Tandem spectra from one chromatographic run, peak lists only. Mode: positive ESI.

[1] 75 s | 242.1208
mz:
66.9818 140.1835 153.1752 157.0368 162.8885 170.1048 171.0377 180.2166 181.0806 182.0685 183.1655 184.0935 185.2152 195.9655 197.9827 200.0359 224.2560
RA:
79 173 89 289 147 418 56 205 204 1000 124 119 133 511 206 129 998

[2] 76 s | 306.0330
mz:
120.9819 138.9926 148.9883 164.9216 220.8865 226.8853 247.9784 265.9902 275.9856 288.0236 306.0325
RA:
178 277 133 39 9 20 11 58 32 21 1000

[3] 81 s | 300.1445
mz:
139.1841 140.1002 148.1002 156.9103 181.9452 187.1450 201.9602 209.8415 215.1887 221.2750 223.1818 226.2020 240.1759 242.0996 243.7291 254.9557 259.0720 263.1598 272.2823 281.2537 282.1769 283.1807
RA:
223 88 94 131 100 233 111 89 109 101 192 219 244 121 91 103 274 132 150 105 815 1000

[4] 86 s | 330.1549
mz:
117.0013 165.0795 186.1278 207.1494 211.0753 213.1970 217.2711 244.9688 253.9912 258.1188 271.8655 273.1495 274.9586 287.0972 287.9100 292.7956 293.8431 303.0593 307.1457 311.3535 312.1703 313.1269
RA:
113 204 824 514 500 192 135 395 207 225 728 152 117 310 187 116 156 156 494 519 1000 898

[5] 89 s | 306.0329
mz:
120.9819 138.9926 148.9882 164.9207 226.8858 247.9799 265.9899 275.9857 288.0212 306.0324
RA:
193 271 135 37 25 16 56 38 17 1000

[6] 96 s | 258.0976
mz:
128.1235 160.0756 171.0861 175.1820 177.1311 182.0880 183.1868 184.2342 186.0676 198.0201 199.0366 215.1246 216.0705 216.9741 222.2589 223.2604 232.8092 238.9691 240.1135 241.1552 242.0494
RA:
178 118 149 54 92 207 40 158 222 408 148 82 68 319 89 212 103 284 1000 740 188

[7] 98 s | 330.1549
mz:
95.1027 120.9750 129.0982 131.0910 145.1581 171.0296 186.0673 201.0794 207.0883 209.1034 211.0494 228.0248 230.0973 244.9547 258.2774 271.0626 271.9327 288.9476 290.8045 311.2521 312.2133 313.2073
RA:
146 352 309 248 163 224 667 322 494 200 479 153 185 272 327 129 174 183 132 432 1000 548

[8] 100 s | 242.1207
mz:
70.9643 105.1288 149.0073 156.9200 168.1018 169.2051 180.1582 182.1120 184.1584 198.0800 200.0506 201.0590 214.2684 218.7918 223.1914 224.1276 225.2617
RA:
41 71 121 382 179 81 55 1000 91 275 251 106 220 87 174 936 193

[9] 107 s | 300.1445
mz:
168.1888 180.8843 186.2401 199.1362 203.9470 226.1056 240.2751 241.0363 242.1214 243.0746 254.2493 257.0747 258.9300 264.1237 265.2682 271.0639 282.2121 283.3265 291.9297
RA:
135 43 66 101 46 137 277 64 386 101 217 121 89 84 92 57 432 1000 56

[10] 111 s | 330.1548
mz:
127.0358 145.1486 169.1240 185.9792 203.0390 207.1258 211.1379 225.2240 244.8909 253.1260 256.1118 258.0200 259.0751 270.0527 272.0659 272.9355 288.0433 288.9641 293.9740 295.2580 312.0926 313.1350
RA:
95 188 89 540 92 177 456 92 291 90 86 245 127 365 82 114 149 158 123 172 547 1000

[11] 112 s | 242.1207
mz:
100.0825 123.0597 140.1089 156.9554 162.8943 168.1739 176.1547 182.1948 183.0391 189.2033 196.1769 198.0471 200.1401 206.2008 207.0716 224.0524 225.0495
RA:
92 261 191 152 55 48 76 1000 48 88 263 192 412 299 326 764 775

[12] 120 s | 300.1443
mz:
129.9695 139.0227 193.1360 202.0945 224.2394 225.0299 226.1312 236.0240 239.1742 240.2875 241.0160 255.2151 259.0493 266.2508 272.2844 277.1855 282.2387 283.1664 284.0875 297.1132
RA:
32 40 31 61 72 62 134 58 45 35 71 95 272 138 308 92 691 1000 69 71

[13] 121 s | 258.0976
mz:
98.1260 113.0722 123.1615 128.1064 130.9601 150.1729 159.1711 197.1406 198.1347 198.9178 200.0021 201.2574 212.2594 215.0293 217.0205 218.0598 223.0477 225.2784 230.2751 230.9927 240.0595 241.2633
RA:
127 147 91 119 59 177 168 137 241 59 219 244 227 128 492 112 155 147 131 89 1000 740

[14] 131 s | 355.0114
mz:
103.0764 175.2022 185.1929 228.7860 231.0837 234.9639 239.0659 247.1557 263.2547 266.1222 267.0090 292.9632 295.0547 296.0771 297.2165 309.0021 310.0382 311.0443 319.2243 323.1452 336.1852 337.0273
RA:
85 35 40 38 43 45 56 186 45 66 186 381 517 37 38 1000 796 977 51 40 96 710

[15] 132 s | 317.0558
mz:
271.0325 289.0902 298.1105 299.0470 300.0823
RA:
1000 500 65 655 47

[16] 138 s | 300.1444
mz:
168.1763 227.0002 228.2369 239.0976 240.1026 241.2240 254.1279 255.1755 256.0237 264.1901 268.1005 271.1771 272.1505 281.2444 282.1111 283.1791 285.1967
RA:
47 61 32 34 33 36 130 58 315 36 32 54 107 103 391 1000 104

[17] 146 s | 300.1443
mz:
109.9420 122.8858 164.8205 191.8079 293.0254 300.1444
RA:
30 29 30 34 31 1000

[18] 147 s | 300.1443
mz:
160.1212 170.1878 173.1145 182.0769 199.1088 209.8857 213.1508 223.1600 226.9314 235.9242 239.1719 240.1169 242.1767 250.2756 253.0787 254.1663 256.1712 267.0914 272.2964 276.9537 282.0511 283.2190
RA:
310 395 161 91 534 281 501 137 204 203 243 425 198 277 206 539 1000 148 168 220 437 605

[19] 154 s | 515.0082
mz:
104.9921 186.9954 268.9984
RA:
323 1000 515

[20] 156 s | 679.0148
mz:
104.9920 186.9954 268.9984
RA:
111 470 1000

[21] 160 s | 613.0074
mz:
285.0548 327.2220 391.0226 448.1703 448.9301 472.9369 500.2935 515.0143 530.8995 535.0773 553.0852 554.2776 555.0312 568.9493 581.2183 595.1349 596.0626 604.0477
RA:
32 83 63 39 319 40 76 125 674 36 63 114 1000 898 399 31 47 39

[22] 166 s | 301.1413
mz:
99.0550 128.0986 157.0742 171.0262 197.2217 203.2114 205.0864 217.2093 219.1015 227.1474 241.1891 242.2094 245.0924 255.0874 257.1257 259.1616 265.1690 269.2360 269.9964 273.2057 283.1952 284.1782
RA:
121 69 52 106 60 265 95 120 119 60 208 59 393 574 529 50 54 116 53 95 1000 388

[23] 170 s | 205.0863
mz:
134.9521 145.0043 147.0271 149.0106 159.0775 161.1122 162.8260 163.9797 177.1136 187.1847 188.1158
RA:
35 53 243 1000 77 115 110 166 116 231 415

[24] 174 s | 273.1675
mz:
99.1211 119.0316 137.1123 139.1260 147.1528 155.1744 171.1389 199.2505 215.0771 227.1167 231.1299 241.0573 255.2160 256.2663
RA:
48 33 50 33 49 152 71 59 1000 57 47 91 209 57

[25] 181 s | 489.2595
mz:
297.1681 315.2007 327.2333 356.1223 397.2484 407.0711 413.0946 416.0828 428.2166 429.0380 429.8776 430.9329 444.4564 445.2854 446.7035 457.2413 470.4203 471.2752 472.2373 480.9832 481.7171 489.2567
RA:
168 182 260 126 155 203 157 123 262 458 180 361 138 190 196 228 246 1000 438 128 298 266

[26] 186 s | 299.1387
mz:
101.0991 123.1377 126.0873 153.1946 165.1319 181.0108 187.0985 199.1894 210.1634 213.9894 217.0371 219.0416 234.2892 237.9651 239.1892 254.1515 256.9942 261.1092 263.2948 271.2532 280.1624 281.2131
RA:
51 105 52 53 79 147 64 158 218 76 109 51 84 56 195 59 173 54 112 157 150 1000

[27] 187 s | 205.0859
mz:
103.9573 145.1019 163.1133 164.9207 165.9931 178.9608 180.1880 188.0711 205.0874
RA:
39 56 59 196 40 133 42 55 1000

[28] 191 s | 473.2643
mz:
119.0219 306.8090 311.2880 325.0508 339.0138 353.0552 357.0903 363.1917 374.9631 399.3181 413.0575 415.1529 417.5065 428.8314 431.0034 437.0880 438.0112 441.3329 445.9497 454.3138 455.2991 456.3087
RA:
89 105 136 79 84 83 130 113 156 134 470 287 147 165 148 347 86 272 127 406 1000 179

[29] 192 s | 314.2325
mz:
85.0384 153.1103 239.2504 255.1254 296.1035 297.2102
RA:
342 95 45 1000 161 80

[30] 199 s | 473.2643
mz:
175.1634 192.2133 246.9428 295.0862 321.1839 332.8738 355.1817 357.3642 364.1391 373.2755 387.0628 391.1309 397.3895 400.2457 401.3687 409.4088 413.0572 415.2758 427.0949 434.9699 437.6960 455.3530
RA:
229 134 167 170 172 159 108 179 156 308 115 303 225 105 142 255 298 815 135 113 198 1000

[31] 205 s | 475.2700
mz:
250.9550 283.3184 289.9428 303.2420 351.2632 355.2923 359.2882 387.4386 393.0332 393.6618 397.3042 413.2430 415.2267 416.1990 416.9006 430.2669 431.1082 439.1703 456.3653 457.2642 458.2096 466.8359
RA:
67 64 106 75 350 49 88 52 96 48 62 50 1000 826 195 56 58 86 102 217 142 67

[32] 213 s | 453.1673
mz:
210.2441 242.7300 259.0961 277.0748 319.0540 339.1087 355.1866 367.7219 368.8106 371.0729 393.0331 395.0727 396.2201 397.1085 408.8467 411.4659 417.1590 420.3990 421.4107 434.1837 435.2368 436.3533
RA:
88 82 100 78 119 92 69 208 68 85 349 190 223 69 125 106 86 73 74 184 1000 110

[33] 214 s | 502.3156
mz:
105.0928 108.0696 119.0855 135.0800 164.9254 239.9480 260.1154 264.2692 269.1519 280.2642 340.8455 502.3219
RA:
96 120 777 127 101 121 100 401 89 189 105 1000

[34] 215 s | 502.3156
mz:
264.3126 279.0451 280.2117 291.2822 295.1428 382.2978 415.2198 417.1737 432.7715 439.0568 441.8149 443.1388 444.2735 457.1511 467.2190 472.7686 484.1107 485.2542 492.5494 493.8644
RA:
77 63 43 32 40 32 1000 34 57 101 123 72 76 38 45 41 272 407 52 46

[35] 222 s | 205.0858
mz:
111.0389 149.1179 164.9207 205.0896
RA:
59 47 91 1000

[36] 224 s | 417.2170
mz:
91.0832 119.0436 120.0471 126.9983 133.0205 277.0967 278.0580 295.1099 296.0839
RA:
42 1000 625 84 53 32 35 101 167

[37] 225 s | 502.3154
mz:
119.1178 264.3161 295.1207 415.1756 484.4600 485.3157
RA:
43 47 34 1000 60 220

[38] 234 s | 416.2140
mz:
91.0537 119.0562 120.0255 126.9922 127.9944 133.0110 278.0816 295.0258 296.0650
RA:
38 1000 635 75 34 56 51 111 166

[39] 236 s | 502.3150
mz:
264.2843 295.1915 415.2845 416.2368 484.4086 485.3954 493.8687
RA:
34 30 1000 38 35 123 45

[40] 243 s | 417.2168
mz:
91.0426 119.0785 120.0629 127.0144 133.0228 134.0100 278.0698 295.0831 296.1007
RA:
35 1000 631 81 54 31 51 104 181

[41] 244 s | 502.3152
mz:
119.0914 415.2020 485.3757
RA:
36 1000 152

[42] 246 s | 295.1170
mz:
97.0299 109.0003 127.0296 133.0498 144.9908 151.0574 229.0415 247.1552 277.0915
RA:
194 35 165 1000 125 232 53 40 911

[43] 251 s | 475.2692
mz:
119.1551 281.0994 295.3094 303.2261 314.3562 338.9099 341.1248 371.3536 387.2922 397.8665 415.1736 416.1653 417.0235 456.7032 458.3588
RA:
79 41 38 37 67 33 118 31 30 47 1000 786 97 141 36

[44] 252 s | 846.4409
mz:
432.1505 439.1088 481.6809 536.2474 635.2432 704.1642 711.6072 712.8510 730.6334 762.1949 763.4702 764.1606 771.9785 783.2043 786.0352 787.9157 789.2697 795.6873 811.4141 818.8637 828.5056 829.4542
RA:
229 171 221 176 160 157 260 173 504 218 122 336 166 422 255 182 419 464 449 226 1000 748

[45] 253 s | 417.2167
mz:
111.9965 119.0854 120.0887 121.0909 121.1490 140.8656 169.0710 203.2396 214.1221 235.8944 289.1111 331.9479
RA:
56 1000 637 91 58 66 60 66 60 64 111 68

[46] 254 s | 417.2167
mz:
91.0439 119.0321 120.0363 121.0088 127.0490 133.0373 278.0950 295.0570 296.0657 297.0396
RA:
35 1000 603 36 67 51 53 85 167 32

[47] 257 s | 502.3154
mz:
102.9533 113.0301 119.0852 121.0277 122.1011 208.9363 264.2670 280.2634 287.3513 292.1249 317.6726 320.1932
RA:
162 136 1000 183 163 162 407 195 153 138 136 142

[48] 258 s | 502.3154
mz:
277.1035 280.1835 327.0215 359.2875 368.1868 370.2744 415.2962 417.1081 427.1574 439.3567 442.0050 443.0126 443.9908 454.1295 457.2405 458.6589 461.3007 464.1265 467.4166 484.5131 485.3202 493.9474
RA:
66 153 70 52 75 54 515 190 72 68 85 111 70 62 328 89 44 60 131 355 1000 204

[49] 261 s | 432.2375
mz:
97.0645 98.0677 98.9840 121.1011 133.0861 173.0813 177.1127 177.1274 178.1319 189.1646 236.2246 248.7722 265.9886 269.1914 270.1936 298.2242 368.3024 378.2871 396.2977 409.2009 414.3081 432.2361
RA:
205 41 71 31 90 33 32 114 52 33 32 32 39 71 143 79 324 269 1000 30 374 162

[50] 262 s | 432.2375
mz:
378.2524 395.4819 396.3006 413.3101 414.2880 415.3554
RA:
83 80 1000 43 629 280

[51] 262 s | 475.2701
mz:
119.0853 167.1856 195.0395 197.0100 207.0092 215.1237 303.1183 341.0764 343.3502 348.1566 466.4252
RA:
534 250 1000 320 445 258 580 472 264 259 261

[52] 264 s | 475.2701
mz:
177.1259 303.2616 340.1866 341.1385 359.1580 392.9991 397.1983 399.0319 415.2483 416.2594 417.2322 419.2439 429.2053 430.2798 431.2832 437.2404 439.2523 440.4994 455.1065 456.3959 457.4113 458.1159
RA:
101 294 98 461 102 102 123 104 1000 635 565 299 461 507 194 144 229 135 112 888 430 278

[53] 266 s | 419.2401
mz:
119.1250 120.1604 127.0899 197.0978 253.2454 259.2148 275.2277 293.2130 295.2306 298.1436 309.1639 346.6940 359.0215 361.7124 363.0705 373.2551 374.3953 383.0745 384.2935 401.2788 402.2441 410.9077
RA:
309 300 440 163 145 107 441 106 173 205 132 125 295 153 275 116 115 403 145 1000 269 188

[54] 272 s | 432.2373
mz:
281.1010 320.8719 322.9347 347.0102 368.8604 372.0283 374.1526 387.2765 396.3297 413.2799 414.2744 415.2708
RA:
57 152 78 115 56 52 45 161 310 33 324 1000

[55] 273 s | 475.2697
mz:
215.1560 261.1520 263.0557 264.2291 308.9388 341.0565 357.0753 377.2192 411.3013 415.1982 416.2473 417.2834 419.2126 429.3840 430.2605 431.2828 438.4340 439.4028 443.2294 456.1548 457.2672 458.3136
RA:
225 140 223 169 198 390 131 134 148 840 929 352 145 516 924 175 285 159 133 406 1000 275

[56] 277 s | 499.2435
mz:
142.1561 181.1321 283.1823 294.9841 311.3477 313.0532 347.0699 357.0866 365.2471 371.1467 378.1490 391.1432 399.2349 400.9532 413.9715 414.9045 422.9904 439.0615 441.1175 481.2124 482.3015 490.8109
RA:
95 105 133 197 95 93 104 107 287 93 94 113 123 113 214 89 150 495 467 1000 633 162

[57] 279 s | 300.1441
mz:
118.0198 159.9985 175.1212 195.1828 199.0352 239.1852 240.0778 241.9600 244.1421 253.1218 257.7500 271.1394 272.2184 281.0846 282.1837 283.1570
RA:
207 41 36 117 31 70 31 36 433 56 34 81 100 65 1000 221

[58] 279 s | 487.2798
mz:
115.9367 119.0853 174.1286 254.2012 295.1272 310.9356 329.1047 371.1139 371.1635 405.0891 417.0175 460.4616
RA:
145 275 143 152 746 147 203 481 218 1000 159 145

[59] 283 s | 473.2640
mz:
200.9914 266.0925 295.1988 306.8882 321.2261 329.2408 330.2369 333.0070 339.1385 341.3307 363.2891 365.3420 375.0158 377.0380 391.2438 413.0576 415.1756 417.3469 419.3988 437.1470 454.2045 455.3367
RA:
68 58 94 60 67 290 105 88 70 88 66 85 66 79 136 371 288 97 63 440 140 1000

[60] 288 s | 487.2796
mz:
185.0623 345.3480 357.0488 369.0346 389.1009 403.0278 405.0801 408.7634 423.4541 426.0265 427.0256 428.2196 429.2197 439.8909 441.4075 443.0302 451.2982 468.7207 469.3971 470.3268 477.7874 478.4363
RA:
214 235 189 240 175 281 207 181 182 195 814 434 899 332 336 473 507 937 1000 513 395 248

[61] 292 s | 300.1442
mz:
155.9309 168.2153 172.2081 174.9706 180.2203 199.1133 200.0724 201.0056 237.1404 240.1799 240.8599 242.1628 243.2524 244.0734 254.2980 258.1146 258.9363 264.0565 270.9558 272.2328 282.2064 283.2946
RA:
38 61 59 38 43 68 46 38 54 53 36 41 43 1000 45 68 100 91 268 242 808 221

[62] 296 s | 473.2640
mz:
213.0550 306.9369 321.1113 323.1255 329.0720 337.1976 355.0356 357.0826 371.2650 390.9095 413.2952 415.2093 417.2767 427.0734 428.2505 428.9596 432.2047 437.2636 454.4139 455.3533 456.3319 465.7702
RA:
68 127 72 71 175 98 91 111 76 81 168 312 82 113 76 117 71 145 152 1000 104 127

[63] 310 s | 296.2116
mz:
221.1454 222.1440 223.1273 279.1913
RA:
50 316 615 1000

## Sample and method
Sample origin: Homo sapiens
Sample: method: LC-MS positive mode, Orbitrap Velos, CSH column; material: plasma; extract: modified Folch chloroform/methanol
Data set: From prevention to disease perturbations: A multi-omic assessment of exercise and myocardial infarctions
